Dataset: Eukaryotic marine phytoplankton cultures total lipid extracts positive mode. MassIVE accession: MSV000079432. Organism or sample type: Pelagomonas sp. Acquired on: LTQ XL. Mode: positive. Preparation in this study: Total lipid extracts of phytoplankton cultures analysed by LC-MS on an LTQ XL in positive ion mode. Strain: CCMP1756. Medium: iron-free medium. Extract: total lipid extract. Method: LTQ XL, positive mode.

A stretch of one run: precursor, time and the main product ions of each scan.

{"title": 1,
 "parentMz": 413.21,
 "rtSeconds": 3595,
 "mz": [170.9787,188.9920,216.9002,218.9635,276.8596,294.8320,296.9543,301.1410,302.2115,326.9042,328.8011,344.0143,344.8071,352.8529,353.9517,354.8685,376.9384,395.2632],
 "abundance": [0.08,0.10,0.05,0.03,0.02,0.03,0.02,1.00,0.16,0.04,0.03,0.02,0.12,0.06,0.03,0.05,0.02,0.02]}

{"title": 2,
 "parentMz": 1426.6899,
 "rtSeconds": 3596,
 "mz": [566.3497,749.3199,812.4540,1100.2216,1144.8179,1151.0126,1205.5980,1232.0815,1248.6946,1257.5178,1275.9757,1277.1786,1292.1567,1328.1234,1332.3352,1335.1277,1342.5818,1344.6818,1345.8108,1350.8821,1354.2994,1360.8267,1361.8004,1364.5605,1378.4243,1379.7828,1381.1545,1384.7954,1387.4932,1388.6377,1389.6945,1390.7206,1394.2592,1403.6510,1408.6890,1409.6270],
 "abundance": [0.07,0.07,0.07,0.06,0.09,0.09,0.24,0.05,0.17,0.14,0.09,0.08,0.07,0.14,0.06,0.12,0.35,0.05,0.08,0.11,0.09,0.13,0.30,0.05,0.06,0.20,0.07,1.00,0.13,0.11,0.23,0.21,0.10,0.26,0.15,0.20]}

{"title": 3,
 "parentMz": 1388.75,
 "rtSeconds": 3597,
 "mz": [557.6352,615.4797,640.4746,753.7970,808.0422,879.8191,1011.9574,1058.7610,1136.3165,1157.0167,1166.2019,1188.3284,1192.7517,1226.8943,1234.9344,1247.3677,1248.0640,1251.3015,1262.6123,1287.7570,1300.1071,1307.4574,1317.6755,1321.4148,1328.8009,1329.8571,1341.1068,1342.0558,1347.9899,1351.1362,1351.7526,1354.7605,1355.9392,1360.5032,1369.0803,1370.7578],
 "abundance": [0.37,0.27,0.37,0.42,0.35,0.39,0.29,0.30,0.33,0.47,0.26,0.34,0.45,0.26,0.27,0.39,0.27,0.57,0.44,0.37,0.29,0.34,0.28,0.34,0.90,0.42,1.00,0.30,0.51,0.29,0.80,0.31,0.38,0.27,0.53,0.68]}

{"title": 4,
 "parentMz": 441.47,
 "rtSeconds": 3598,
 "mz": [206.7776,208.7820,246.8990,256.8163,258.8750,278.9774,288.9459,304.9226,305.9200,307.0652,315.1238,316.1978,322.8796,324.8267,326.8518,328.0362,356.0032,356.8381,372.8114,374.2254,374.9633,380.8075,381.8404,382.9770,384.0893,384.9647,394.8509,395.8952,397.7073,399.0441,404.8625,405.8299,422.2370,423.1554,424.3152,431.4117],
 "abundance": [0.09,0.07,0.08,0.07,0.17,0.06,0.08,0.16,0.05,0.10,1.00,0.30,0.19,0.25,0.49,0.13,0.10,0.16,0.60,0.15,0.07,0.33,0.11,0.49,0.34,0.68,0.21,0.05,0.07,0.06,0.16,0.08,0.09,0.24,0.14,0.06]}

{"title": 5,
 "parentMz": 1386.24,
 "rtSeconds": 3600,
 "mz": [618.6234,663.4327,942.0740,1016.2698,1036.6289,1041.5248,1073.3551,1082.4829,1121.4189,1125.1525,1143.3812,1251.3646,1258.1841,1259.5767,1266.3153,1267.9755,1275.2598,1311.8306,1312.4988,1315.1604,1319.5720,1327.3354,1331.2660,1334.1769,1337.7861,1339.9331,1347.7836,1350.3771,1351.7656,1353.2090,1355.3020,1357.3027,1358.2820,1371.4570,1375.8748,1378.6344],
 "abundance": [0.12,0.10,0.18,0.24,0.79,0.10,0.10,0.10,0.10,0.10,0.09,0.21,0.16,0.44,0.11,0.18,0.55,0.48,1.00,0.11,0.19,0.46,0.23,0.42,0.18,0.16,0.33,0.40,0.69,0.62,0.26,0.14,0.71,0.36,0.35,0.12]}

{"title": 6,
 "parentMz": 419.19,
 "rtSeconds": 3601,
 "mz": [127.0035,149.0551,167.0100,224.8627,274.1918,274.9895,281.7867,282.8369,293.0634,300.8289,302.0357,302.8455,332.8735,334.8384,349.8084,350.8863,351.9683,358.1085,358.8947,359.8707,360.8271,371.9089,400.0606,401.0743,402.2566],
 "abundance": [0.36,0.98,0.03,0.02,0.11,1.00,0.06,0.17,0.50,0.05,0.02,0.05,0.05,0.05,0.04,0.16,0.03,0.03,0.05,0.04,0.12,0.03,0.03,0.06,0.03]}

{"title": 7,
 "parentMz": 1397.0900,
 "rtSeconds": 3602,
 "mz": [482.3918,602.4721,668.8413,719.5023,1085.9919,1140.6301,1155.2833,1162.6179,1174.3464,1176.3806,1192.0670,1206.0526,1210.0568,1221.1135,1247.3616,1253.5049,1255.6731,1261.2748,1269.1536,1279.0758,1294.0151,1301.4348,1310.3917,1327.0502,1328.3683,1330.1930,1335.3373,1336.9125,1339.7241,1359.2607,1360.1432,1363.5958,1365.5291,1373.0488,1379.1129,1381.0671],
 "abundance": [0.08,0.07,0.07,0.13,0.18,0.08,0.10,0.09,0.08,0.10,0.07,0.09,0.09,0.11,0.10,0.15,0.08,0.10,0.08,0.07,0.11,0.10,0.16,0.23,0.17,0.15,0.11,0.08,0.08,0.19,0.15,0.92,1.00,0.08,0.31,0.17]}

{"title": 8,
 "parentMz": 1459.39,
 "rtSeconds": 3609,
 "mz": [652.6602,732.6041,832.6697,990.8551,992.4117,1059.4163,1077.4232,1186.5789,1206.7346,1256.7799,1258.2854,1264.7758,1278.9397,1311.5959,1323.3564,1324.1018,1338.1809,1342.0317,1358.2035,1372.4512,1382.6472,1384.9677,1388.1858,1395.3806,1397.6931,1399.0905,1402.6758,1403.6149,1412.0824,1414.7330,1418.3405,1424.0787,1424.6824,1430.5172,1434.6111,1439.5067],
 "abundance": [0.14,0.07,0.05,0.18,0.20,0.10,0.05,0.06,0.06,0.14,0.04,0.07,0.05,0.25,0.02,0.03,0.11,0.18,0.05,0.08,0.14,0.08,0.12,0.46,0.08,0.05,0.10,0.20,0.42,1.00,0.81,0.38,0.19,0.16,0.43,0.19]}

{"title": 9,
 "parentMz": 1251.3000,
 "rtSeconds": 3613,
 "mz": [405.1704,545.3488,713.6298,777.5071,778.4351,857.6379,888.1134,919.2700,992.5375,995.9116,1021.2612,1054.5559,1097.1487,1113.4819,1114.4429,1116.3196,1120.9377,1125.5664,1127.1586,1130.1770,1134.2698,1136.0085,1182.0983,1187.3171,1189.6279,1195.8729,1200.4990,1205.2389,1207.5154,1213.7166,1214.7534,1215.4277,1216.5955,1218.2623,1224.5400,1233.6265],
 "abundance": [0.20,0.29,0.21,0.15,0.35,0.21,0.26,0.17,0.33,0.37,0.30,0.24,0.20,0.21,0.81,0.17,0.15,0.19,0.24,0.20,0.64,0.18,0.91,0.27,0.16,0.42,0.61,0.24,0.20,0.54,0.17,0.16,0.83,0.56,1.00,0.64]}

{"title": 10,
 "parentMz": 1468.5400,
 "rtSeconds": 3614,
 "mz": [568.0985,583.1323,643.4746,685.3284,717.8414,736.5629,866.7892,1001.5974,1126.1630,1206.6508,1236.4944,1257.0441,1258.3193,1262.3835,1266.4266,1275.3955,1283.8484,1330.1444,1331.4883,1332.9468,1337.2007,1352.5300,1389.4250,1390.7036,1393.3889,1406.3611,1409.9596,1412.2028,1414.4171,1416.1434,1424.4740,1426.2649,1436.4781,1446.7764,1451.9602,1460.3419],
 "abundance": [0.03,0.05,0.07,0.05,0.04,0.07,0.05,0.03,0.04,0.04,0.08,0.10,0.03,0.04,0.06,0.05,0.03,0.20,0.27,0.05,0.05,0.07,0.07,0.05,0.12,0.03,0.65,0.05,0.14,0.13,0.15,1.00,0.14,0.05,0.03,0.05]}

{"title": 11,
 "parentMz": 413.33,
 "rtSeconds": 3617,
 "mz": [170.9980,189.0268,216.9477,218.8579,276.8813,284.7999,294.9263,296.8582,301.0930,302.1449,328.8054,344.7924,352.8554,353.9141,354.8994,376.0679,376.9380,395.1238],
 "abundance": [0.09,0.10,0.06,0.03,0.03,0.02,0.05,0.04,1.00,0.17,0.06,0.14,0.12,0.04,0.06,0.02,0.02,0.03]}

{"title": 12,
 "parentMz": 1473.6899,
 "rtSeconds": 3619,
 "mz": [651.7148,718.2183,962.5210,1001.8959,1037.6254,1097.8230,1162.4153,1172.1067,1183.2521,1250.1545,1314.3862,1323.9817,1334.0623,1336.5300,1355.7336,1358.5040,1373.4919,1396.4751,1399.6077,1405.8163,1411.0966,1411.7971,1412.6124,1414.2330,1417.7003,1429.4869,1432.6736,1438.1532,1439.7820,1440.4110,1442.8766,1445.2600,1450.3785,1454.1359,1458.6368,1471.4138],
 "abundance": [0.09,0.09,0.07,0.07,0.09,0.14,0.11,0.22,0.08,0.14,0.10,0.08,0.16,0.17,0.20,0.12,0.20,0.09,0.08,0.32,0.47,0.19,0.13,0.11,0.09,0.14,0.11,0.09,1.00,0.46,0.65,0.54,0.34,0.14,0.08,0.10]}
